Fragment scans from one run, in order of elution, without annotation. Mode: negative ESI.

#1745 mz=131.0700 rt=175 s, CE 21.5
m/z 71.0956(2024) / 85.0643(1201) / 87.0438(1901) / 98.9378(470) / 99.9244(4180) / 113.9248(10000) / 131.0702(1284).

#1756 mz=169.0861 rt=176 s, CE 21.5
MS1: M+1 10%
m/z 71.0485(519) / 97.0641(532) / 125.0593(691) / 125.0958(10000) / 169.0860(3342).

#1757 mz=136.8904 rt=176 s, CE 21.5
m/z 54.9842(289) / 93.0332(1709) / 126.0592(269) / 136.8906(10000).

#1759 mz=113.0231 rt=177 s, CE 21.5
m/z 68.9942(10000).

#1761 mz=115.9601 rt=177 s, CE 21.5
m/z 99.9243(10000).

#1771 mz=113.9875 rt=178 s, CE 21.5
m/z 67.9536(585) / 68.9942(10000) / 69.9976(8889) / 76.9388(475) / 97.9298(6735) / 113.9874(1716).

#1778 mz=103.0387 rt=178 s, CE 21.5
m/z 57.0330(7747) / 59.9323(1059) / 70.9967(6448) / 99.9243(5184) / 100.9246(10000) / 103.0385(5682).

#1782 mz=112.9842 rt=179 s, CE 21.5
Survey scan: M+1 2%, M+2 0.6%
m/z 68.9942(10000) / 112.9842(956).

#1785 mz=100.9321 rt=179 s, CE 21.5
m/z 99.9243(3184) / 100.9246(2717) / 100.9321(10000) / 100.9656(68).

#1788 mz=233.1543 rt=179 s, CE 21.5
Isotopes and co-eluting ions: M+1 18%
m/z 55.8922(76) / 76.8820(67) / 83.0487(128) / 95.8779(67) / 99.0076(85) / 159.0649(130) / 188.9418(117) / 221.2436(72) / 233.1542(10000).

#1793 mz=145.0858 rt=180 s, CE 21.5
m/z 99.9243(794) / 100.9321(8926) / 101.9323(952) / 115.9193(10000) / 116.9193(1047).

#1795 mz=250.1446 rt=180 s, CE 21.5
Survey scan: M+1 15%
m/z 103.9185(625) / 112.0588(299) / 123.9450(395) / 250.1446(10000).

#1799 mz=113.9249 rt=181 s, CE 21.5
m/z 68.9942(1729) / 69.9976(1580) / 97.9297(1180) / 113.9249(10000).

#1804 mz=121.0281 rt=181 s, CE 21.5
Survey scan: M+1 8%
m/z 70.0237(444) / 70.0279(1500) / 83.0951(201) / 94.0285(256) / 121.0281(10000).

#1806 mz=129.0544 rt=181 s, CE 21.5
m/z 84.9835(4834) / 85.0279(9502) / 99.9243(10000) / 129.0547(5073).

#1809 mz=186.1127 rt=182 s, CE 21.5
m/z 69.0380(8481) / 125.0958(7549) / 139.8887(373) / 142.8965(722) / 158.8919(644) / 186.1127(10000).

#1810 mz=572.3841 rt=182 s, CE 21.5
m/z 56.9303(630) / 287.2865(4263) / 288.2917(820) / 512.3624(10000) / 513.3710(1710).

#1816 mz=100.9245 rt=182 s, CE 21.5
m/z 70.4447(478) / 100.9246(10000).

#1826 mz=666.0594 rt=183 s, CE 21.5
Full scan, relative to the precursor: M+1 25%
m/z 74.0083(470) / 166.1818(378) / 233.0668(357) / 274.8542(388) / 305.9127(359) / 589.0894(526) / 666.0588(10000).

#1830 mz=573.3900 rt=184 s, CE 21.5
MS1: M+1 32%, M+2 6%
m/z 57.0422(570) / 288.2925(4026) / 513.3688(10000).

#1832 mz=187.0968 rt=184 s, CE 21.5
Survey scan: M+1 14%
m/z 99.9245(295) / 113.9248(446) / 115.9196(235) / 116.9271(352) / 125.0958(5259) / 126.0989(320) / 142.8965(296) / 143.8979(529) / 158.8922(330) / 159.8929(450) / 169.0866(233) / 187.0967(10000).

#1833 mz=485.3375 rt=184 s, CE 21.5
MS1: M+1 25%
m/z 288.2926(10000) / 485.3375(4412).

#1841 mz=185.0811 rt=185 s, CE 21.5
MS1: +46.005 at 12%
m/z 59.0394(646) / 65.0441(627) / 99.9245(914) / 123.0800(1558) / 125.0952(1617) / 140.8982(2009) / 141.0909(10000) / 141.9041(851) / 156.8937(3198) / 185.0812(6772).

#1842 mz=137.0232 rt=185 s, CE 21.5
m/z 56.9854(1587) / 93.0332(9005) / 120.0757(1378) / 137.0228(10000).

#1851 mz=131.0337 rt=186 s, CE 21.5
m/z 70.8873(1940) / 85.0642(547) / 87.0438(2859) / 98.9372(447) / 99.9242(3049) / 113.9249(10000) / 131.0337(930).

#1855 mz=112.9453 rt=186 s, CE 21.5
m/z 68.9942(10000).

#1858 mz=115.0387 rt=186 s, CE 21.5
m/z 68.9942(681) / 97.9298(966) / 99.9243(10000).

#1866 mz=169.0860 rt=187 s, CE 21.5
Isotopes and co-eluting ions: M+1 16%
m/z 55.0173(453) / 71.0488(577) / 125.0591(1000) / 125.0958(10000) / 169.0860(3831).

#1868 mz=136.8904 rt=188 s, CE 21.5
m/z 93.0330(1675) / 127.8752(287) / 136.8904(10000).

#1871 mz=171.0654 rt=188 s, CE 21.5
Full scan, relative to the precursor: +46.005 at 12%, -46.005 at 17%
m/z 59.0123(1232) / 98.1064(738) / 109.0648(1445) / 111.0802(995) / 127.0751(10000) / 127.1110(1730) / 171.0654(3408).

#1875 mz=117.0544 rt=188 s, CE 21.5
m/z 99.9243(10000) / 100.9244(1910).

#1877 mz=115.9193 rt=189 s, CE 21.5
m/z 99.9243(1075) / 115.9193(10000).

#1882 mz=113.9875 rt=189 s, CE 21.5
m/z 68.9942(10000) / 69.9976(8637) / 70.9447(1191) / 70.9489(1193) / 97.9299(6562) / 113.9877(1871).

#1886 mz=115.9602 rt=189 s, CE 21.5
m/z 69.5958(1209) / 99.9243(10000).

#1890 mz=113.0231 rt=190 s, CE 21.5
m/z 68.9942(10000).

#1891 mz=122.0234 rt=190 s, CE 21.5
m/z 94.0283(3257) / 99.0551(628) / 122.0233(10000).

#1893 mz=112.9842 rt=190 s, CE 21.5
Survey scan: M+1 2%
m/z 68.9942(10000) / 112.9842(936).

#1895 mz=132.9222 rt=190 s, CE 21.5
m/z 100.9322(938) / 115.9193(10000) / 116.9195(434) / 132.9221(2062).

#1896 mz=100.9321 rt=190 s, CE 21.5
m/z 99.9243(2642) / 100.9246(2490) / 100.9321(10000) / 100.9651(60).

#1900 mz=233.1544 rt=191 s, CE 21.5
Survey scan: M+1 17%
m/z 63.9711(59) / 83.0484(126) / 107.8910(70) / 129.0183(77) / 159.0658(95) / 188.9410(150) / 233.1542(10000).

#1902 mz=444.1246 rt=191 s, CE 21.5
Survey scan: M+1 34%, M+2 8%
m/z 69.0460(6377) / 99.9243(7339) / 100.9321(1740) / 115.9195(3745) / 144.9223(4438) / 399.1266(10000).

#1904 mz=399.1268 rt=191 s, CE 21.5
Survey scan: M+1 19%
m/z 84.0338(71) / 85.9649(83) / 100.9330(122) / 101.0836(86) / 115.9193(231) / 140.0260(74) / 296.0538(86) / 296.0871(78) / 381.1168(155) / 399.1268(10000).

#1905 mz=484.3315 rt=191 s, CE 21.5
m/z 196.0372(562) / 287.2863(10000) / 288.2939(1398) / 484.3317(7627).

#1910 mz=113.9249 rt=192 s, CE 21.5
m/z 68.9942(2054) / 69.9976(1743) / 97.9298(1133) / 113.9248(10000).

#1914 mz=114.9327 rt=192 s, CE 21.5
m/z 68.9942(880) / 97.9299(1080) / 99.9243(8223) / 114.9327(10000).

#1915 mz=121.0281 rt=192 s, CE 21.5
m/z 63.0445(187) / 70.0335(1895) / 118.8796(177) / 121.0281(10000).

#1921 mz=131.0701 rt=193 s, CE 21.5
m/z 85.0643(777) / 87.0437(2338) / 98.9375(598) / 99.9242(4624) / 113.9248(10000) / 131.0702(1852).

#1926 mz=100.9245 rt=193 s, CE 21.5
m/z 83.9294(200) / 100.9246(10000).

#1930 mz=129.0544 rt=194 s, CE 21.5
m/z 85.0281(6782) / 99.9244(10000) / 101.0229(3574) / 103.1260(2622) / 115.9196(2761) / 129.0547(4182).

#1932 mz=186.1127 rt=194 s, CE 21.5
m/z 90.9046(350) / 99.9242(499) / 125.0958(6021) / 142.8968(657) / 158.8920(941) / 160.1474(269) / 186.1126(10000).

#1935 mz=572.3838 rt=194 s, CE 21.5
m/z 56.9304(532) / 287.2859(2297) / 512.3627(10000) / 513.3688(1859).

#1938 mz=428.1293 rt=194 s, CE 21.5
m/z 88.8889(655) / 99.9244(1262) / 115.9192(3669) / 116.9270(1957) / 173.1712(638) / 288.6824(646) / 402.1502(10000) / 428.1283(6943).

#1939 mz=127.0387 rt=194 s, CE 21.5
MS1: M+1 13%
m/z 55.7942(2700) / 56.0800(3516) / 71.1999(2296) / 71.2059(10000) / 71.2100(6274) / 71.2132(4099) / 74.7669(3228) / 81.4769(3162) / 82.8643(2915) / 83.0487(8604).

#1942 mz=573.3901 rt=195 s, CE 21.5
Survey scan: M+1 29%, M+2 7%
m/z 57.0423(558) / 288.2925(3201) / 513.3689(10000).

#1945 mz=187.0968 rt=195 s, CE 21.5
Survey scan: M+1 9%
m/z 98.9374(294) / 113.9246(503) / 125.0958(5400) / 142.8965(382) / 143.8978(519) / 158.8918(673) / 159.8931(917) / 187.0968(10000).

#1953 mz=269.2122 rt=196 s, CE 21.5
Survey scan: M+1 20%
m/z 50.0237(328) / 62.9515(349) / 70.0327(3608) / 72.0773(331) / 86.9959(296) / 176.1106(405) / 225.1489(384) / 269.2122(10000).

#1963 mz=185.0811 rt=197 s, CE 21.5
m/z 53.0509(505) / 69.9445(6040) / 99.9239(646) / 114.0381(469) / 123.0802(635) / 125.0959(1310) / 140.8984(1484) / 141.0908(10000) / 156.8938(2903) / 185.0811(6069).

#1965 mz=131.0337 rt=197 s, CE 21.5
m/z 70.0735(3267) / 70.0776(836) / 85.0643(1228) / 87.0437(1967) / 99.9243(2898) / 113.9248(10000) / 131.0333(1121).

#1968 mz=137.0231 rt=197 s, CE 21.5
m/z 93.0331(10000) / 102.1252(1343) / 137.0230(9531).

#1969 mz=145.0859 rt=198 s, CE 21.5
m/z 99.9242(816) / 100.9322(8262) / 101.9322(790) / 115.9193(10000) / 116.9194(1052) / 116.9273(406).

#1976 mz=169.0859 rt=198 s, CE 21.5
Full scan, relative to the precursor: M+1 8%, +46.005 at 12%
m/z 125.0594(825) / 125.0958(10000) / 126.0992(402) / 169.0860(3083).

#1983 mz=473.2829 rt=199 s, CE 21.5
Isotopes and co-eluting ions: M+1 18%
m/z 79.1139(127) / 112.9837(144) / 119.9691(153) / 202.0371(153) / 313.8188(168) / 318.7349(142) / 338.3887(151) / 441.0900(189) / 473.2824(10000).

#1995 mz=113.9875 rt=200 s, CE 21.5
m/z 68.9942(10000) / 69.9976(9964) / 70.9458(1478) / 70.9501(875) / 97.9299(5635) / 113.9878(1809).

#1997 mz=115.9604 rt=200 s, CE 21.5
m/z 70.8861(532) / 99.9243(10000) / 115.9585(532).

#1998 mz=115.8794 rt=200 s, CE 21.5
m/z 99.9243(10000) / 115.8804(567).

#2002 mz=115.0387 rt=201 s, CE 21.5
m/z 68.9942(665) / 97.9298(933) / 99.9243(10000).

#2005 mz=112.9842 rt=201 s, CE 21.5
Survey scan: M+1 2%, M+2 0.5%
m/z 68.9942(10000) / 112.9842(1023).

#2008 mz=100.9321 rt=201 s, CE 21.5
m/z 99.9243(2520) / 100.9013(58) / 100.9246(2397) / 100.9321(10000) / 100.9660(73).

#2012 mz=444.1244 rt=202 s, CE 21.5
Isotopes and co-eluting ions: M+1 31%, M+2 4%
m/z 99.9243(6440) / 100.9321(1644) / 115.9193(3201) / 144.9223(3782) / 399.1265(10000) / 400.1359(469).

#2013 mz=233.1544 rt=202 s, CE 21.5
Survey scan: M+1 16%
m/z 83.0485(136) / 94.9552(73) / 188.9400(91) / 233.1542(10000).

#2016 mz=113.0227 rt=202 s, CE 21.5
m/z 68.9942(10000).

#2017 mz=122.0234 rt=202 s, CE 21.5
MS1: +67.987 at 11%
m/z 64.9369(618) / 94.0283(2332) / 122.0233(10000).

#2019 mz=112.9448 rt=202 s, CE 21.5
m/z 68.9942(10000).

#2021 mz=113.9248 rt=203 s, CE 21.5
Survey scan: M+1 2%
m/z 68.9942(1953) / 69.9976(1720) / 70.9025(477) / 97.9298(934) / 113.9248(10000).

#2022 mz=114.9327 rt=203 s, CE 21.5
m/z 68.9942(848) / 97.9298(1082) / 99.9243(8169) / 114.9327(10000).

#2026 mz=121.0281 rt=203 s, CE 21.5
m/z 94.0278(264) / 111.9276(178) / 121.0281(10000).

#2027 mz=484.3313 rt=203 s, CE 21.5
m/z 196.0370(1267) / 287.2859(9409) / 288.2925(1379) / 484.3315(10000).

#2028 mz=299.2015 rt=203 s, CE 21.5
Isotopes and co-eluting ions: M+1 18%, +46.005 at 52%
m/z 63.0389(95) / 299.2015(10000).

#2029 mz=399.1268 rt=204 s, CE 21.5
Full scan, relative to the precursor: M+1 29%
m/z 69.0435(244) / 69.0476(1554) / 72.9899(65) / 100.9325(112) / 115.9193(285) / 211.2312(62) / 275.7540(77) / 381.1151(219) / 399.1267(10000).

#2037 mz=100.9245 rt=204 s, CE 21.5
m/z 99.9243(3215) / 100.9004(52) / 100.9246(2776) / 100.9321(10000) / 100.9667(63).

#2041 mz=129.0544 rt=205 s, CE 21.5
m/z 84.9370(2252) / 85.0280(6294) / 99.9243(10000) / 129.0546(3450).

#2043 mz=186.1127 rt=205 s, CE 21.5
m/z 53.0122(277) / 74.0198(333) / 99.9242(541) / 125.0958(6362) / 127.8885(336) / 142.8967(735) / 158.8922(1107) / 186.1127(10000).

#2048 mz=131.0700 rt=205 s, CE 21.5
m/z 70.0269(4573) / 85.0640(1074) / 87.0435(2666) / 98.9374(664) / 99.9243(5044) / 113.9249(10000) / 131.0701(1721).

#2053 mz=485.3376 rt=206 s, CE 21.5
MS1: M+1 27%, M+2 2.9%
m/z 53.9276(519) / 196.0373(866) / 288.2925(10000) / 485.3376(9390).

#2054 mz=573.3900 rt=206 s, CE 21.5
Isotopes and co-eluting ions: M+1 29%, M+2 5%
m/z 57.0422(560) / 288.2925(3130) / 513.3688(10000).

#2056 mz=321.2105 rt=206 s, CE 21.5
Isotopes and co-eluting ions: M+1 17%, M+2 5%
m/z 70.6550(137) / 115.9193(69) / 245.8156(56) / 321.2104(10000).

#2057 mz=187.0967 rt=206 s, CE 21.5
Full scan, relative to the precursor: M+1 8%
m/z 99.9243(218) / 113.9248(327) / 115.9191(350) / 125.0958(4995) / 126.0990(299) / 142.8967(285) / 143.8978(558) / 158.8916(442) / 159.8928(474) / 187.0967(10000).

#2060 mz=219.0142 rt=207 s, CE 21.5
m/z 219.1304(69) / 219.1748(10000) / 219.2102(53) / 219.2192(67).

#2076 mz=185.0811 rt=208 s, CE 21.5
m/z 53.9100(632) / 54.0378(873) / 88.8926(687) / 95.1009(672) / 99.9245(746) / 125.0958(2007) / 139.8879(795) / 140.8984(2440) / 141.0908(10000) / 156.8937(4041) / 185.0813(6880).

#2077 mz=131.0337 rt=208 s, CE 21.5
m/z 85.0644(850) / 87.0437(2139) / 98.9379(459) / 99.9242(3887) / 113.9249(10000) / 131.0335(1306).

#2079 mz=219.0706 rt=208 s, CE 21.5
m/z 219.1304(72) / 219.1748(10000) / 219.2101(63) / 219.2189(67).

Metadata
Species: Solanum lycopersicum
Instrument: Thermo Q Exactive Plus Orbitrap
Study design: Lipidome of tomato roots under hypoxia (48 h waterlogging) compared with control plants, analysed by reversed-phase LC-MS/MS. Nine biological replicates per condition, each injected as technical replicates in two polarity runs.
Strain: Moneymaker
Material: roots
Extract: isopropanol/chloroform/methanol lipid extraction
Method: C30 reversed phase, negative mode
Treatment: hypoxia (48 h waterlogging)
Project: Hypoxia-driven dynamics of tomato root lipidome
